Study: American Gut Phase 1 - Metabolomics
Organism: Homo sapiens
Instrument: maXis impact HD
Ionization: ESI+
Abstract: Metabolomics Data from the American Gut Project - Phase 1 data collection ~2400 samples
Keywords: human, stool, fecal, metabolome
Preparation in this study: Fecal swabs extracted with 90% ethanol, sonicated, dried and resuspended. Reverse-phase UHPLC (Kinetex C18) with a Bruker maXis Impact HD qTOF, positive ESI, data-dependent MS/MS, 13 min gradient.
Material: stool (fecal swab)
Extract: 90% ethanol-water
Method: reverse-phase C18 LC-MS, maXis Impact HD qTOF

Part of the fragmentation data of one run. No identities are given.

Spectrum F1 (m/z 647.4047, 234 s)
m/e = 647.4027 645.3798 631.3813 630.3767 629.3761 612.3568 611.3771 593.1589 548.2045 523.1580 473.0359 447.5059 433.1727 424.9224 358.8433 347.2064 345.1978 309.1931 303.1822 292.2324 259.1533 230.1520 221.1380 216.1305 215.1293 198.1222 197.1136 189.1157 157.1090 146.0964 136.9247 134.0878 133.0878 131.0761 125.0988 89.0599
intensity = 259 31 30 25 192 32 53 24 25 30 29 32 28 29 24 72 38 43 164 24 101 49 43 128 999 40 24 30 24 41 24 30 149 26 33 126

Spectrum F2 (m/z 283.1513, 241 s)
m/e = 283.1517 281.1472 268.1235 267.1220 264.1603 223.1306 202.1474 194.0967 192.0939 176.0392 156.0839 152.9618 149.1315 141.1324 139.1107 123.1155 110.0748 99.0416 97.0978 86.0967
intensity = 999 55 80 92 120 61 80 61 166 105 55 55 68 120 55 80 92 49 80 71

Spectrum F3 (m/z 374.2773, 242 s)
m/e = 374.2748 357.2659 356.2649 355.2621 354.1447 301.2186 285.1836 283.2083 261.1821 259.1685 247.1678 239.1789 227.1773 225.1608 215.1807 213.1657 209.1510 199.1470 186.1353 175.1490 171.1146 161.1335 160.1204 159.1168 147.1166 145.1000 143.0820 135.1205 133.1001 131.0860 121.0985 119.0857 107.0860 105.0667
intensity = 156 72 306 999 22 29 29 24 37 27 41 21 56 22 29 53 36 53 36 22 49 34 30 78 30 68 27 42 43 26 25 28 23 25

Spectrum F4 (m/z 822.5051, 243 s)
m/e = 822.4973 814.7760 806.4929 805.4609 739.1018 730.4473 623.2870 559.2372 547.7567 540.7115 463.9624 455.2674 413.2336 373.2411 355.2581 347.2089 338.9841 303.1751 302.6878 291.1978 272.1722 219.1400 216.1301 215.1272 203.1138 201.1144 195.0968 189.1143 177.1199 165.0693 133.0878 131.0839 109.0624 105.0718 91.0532 81.0341
intensity = 513 71 75 82 98 75 89 75 77 77 77 69 89 75 89 102 82 137 105 69 77 75 91 999 78 80 75 164 82 82 96 94 78 114 160 84

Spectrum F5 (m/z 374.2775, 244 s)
m/e = 374.2777 372.2676 357.2735 356.2654 355.2643 345.1219 299.1999 289.2196 287.2060 287.0721 282.1977 261.1905 260.1677 247.1838 245.1540 227.1891 213.1653 211.1476 200.1505 199.1475 199.1239 184.1234 173.1301 171.0852 167.1040 157.1021 153.0504 151.1148 149.0957 146.0943 133.0638 132.0832 129.0734 119.0860 117.0670 101.0603
intensity = 135 52 76 215 999 42 59 42 45 42 46 63 62 50 60 68 104 42 52 113 42 62 125 43 71 67 45 46 77 41 50 42 51 187 41 42

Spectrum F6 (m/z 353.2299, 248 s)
m/e = 353.2303 351.2219 351.1487 350.9104 348.7133 343.7225 342.3365 335.2682 334.2288 332.8160 328.9984 319.2342 316.1911 295.2389 293.1352 292.1653 254.1415 252.1899 246.8512 245.1343 244.0700 235.0118 233.1155 227.1156 201.0497 193.0951 179.1038 159.1177 153.0685 146.0599 137.0813 121.0994 117.0843 104.0620 89.0581 86.0979
intensity = 999 92 32 31 35 63 35 32 35 38 32 31 33 88 29 67 40 33 43 49 29 36 29 33 33 40 29 63 29 32 43 33 39 32 45 39

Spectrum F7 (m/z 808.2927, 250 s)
m/e = 689.1679 688.1700 565.1385 461.1148 460.1136 442.1059 337.0825 326.1129 325.1126 319.2262 229.0606 185.0703 163.0587 145.0485 127.0391 124.0390 107.0322 106.0285 85.0281 78.0339
intensity = 31 70 25 28 90 30 35 25 157 67 180 29 68 85 23 133 43 999 28 171

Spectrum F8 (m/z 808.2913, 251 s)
m/e = 689.1649 688.1661 461.1106 460.1171 406.1075 337.0832 326.1173 325.1124 319.2291 273.2197 229.0599 185.0704 163.0603 146.0507 145.0477 127.0399 124.0386 107.0320 106.0286 85.0289 78.0347
intensity = 27 84 32 105 26 27 29 93 61 21 153 38 85 21 65 26 139 45 999 27 106

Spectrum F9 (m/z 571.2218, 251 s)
m/e = 569.3079 569.2617 568.3281 552.3381 408.9115 407.1067 406.1044 380.0481 353.2480 335.2366 325.2561 313.1247 307.2440 307.2181 247.1503 243.1398 239.1856 225.1632 223.1162 201.0688 187.1469 183.1188 182.0860 177.1127 173.1195 170.1169 145.1033 136.0747 133.0996 131.0871 125.0425 124.0390 107.0310 106.0283 89.0579 78.0330
intensity = 84 58 84 75 49 85 999 44 127 70 43 55 117 71 47 66 46 46 46 43 46 69 82 93 97 44 51 85 54 44 105 344 49 251 78 58

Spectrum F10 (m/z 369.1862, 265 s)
m/e = 369.1867 367.2086 367.1666 367.1283 352.1655 350.2424 350.2031 346.8948 338.1512 326.1999 310.1783 309.1741 307.1675 299.0399 290.2543 267.8860 250.2034 246.9168 237.1602 237.1196 231.1780 230.1388 229.9224 206.1063 189.0204 166.0601 165.1223 165.0720 152.0733 151.0733 150.0582 149.1317 147.1208 133.0639 131.0047
intensity = 999 228 358 165 73 70 79 86 76 73 95 149 178 117 63 70 130 82 67 73 63 133 73 79 70 70 60 70 60 82 89 89 89 86 79

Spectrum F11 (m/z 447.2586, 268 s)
m/e = 447.2588 445.7506 439.7920 438.2701 431.2910 429.2565 429.0742 425.7282 418.0346 413.8613 411.2411 400.1270 343.1761 338.9698 311.2282 293.2127 275.2021 258.2293 213.1586 200.1549 175.1456 173.0764 167.1049 159.1143 154.0894 149.1009 143.0833 137.0464 136.0885 135.0189 123.0825 122.8997 117.0668 111.0800 107.0819 95.0890
intensity = 635 90 73 63 56 129 58 58 63 56 75 58 78 107 153 136 70 65 75 73 53 68 56 78 75 85 61 999 68 63 61 87 61 53 80 58

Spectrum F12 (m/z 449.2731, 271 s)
m/e = 447.3154 447.2632 431.2698 430.2484 429.2472 407.2918 406.3088 392.2933 387.2544 334.8832 313.2548 277.0087 254.1942 252.1366 249.1613 235.1284 223.7949 221.1406 219.1729 213.1609 193.1230 176.1438 175.1536 175.1119 170.9523 157.1002 156.0763 144.1087 141.1258 137.0496 133.0639 123.1193 111.0698 98.1045 95.0833 83.0518
intensity = 117 334 331 147 232 232 999 99 102 117 93 87 87 99 90 102 90 108 129 99 169 90 108 93 144 105 921 93 259 196 397 96 105 96 87 102
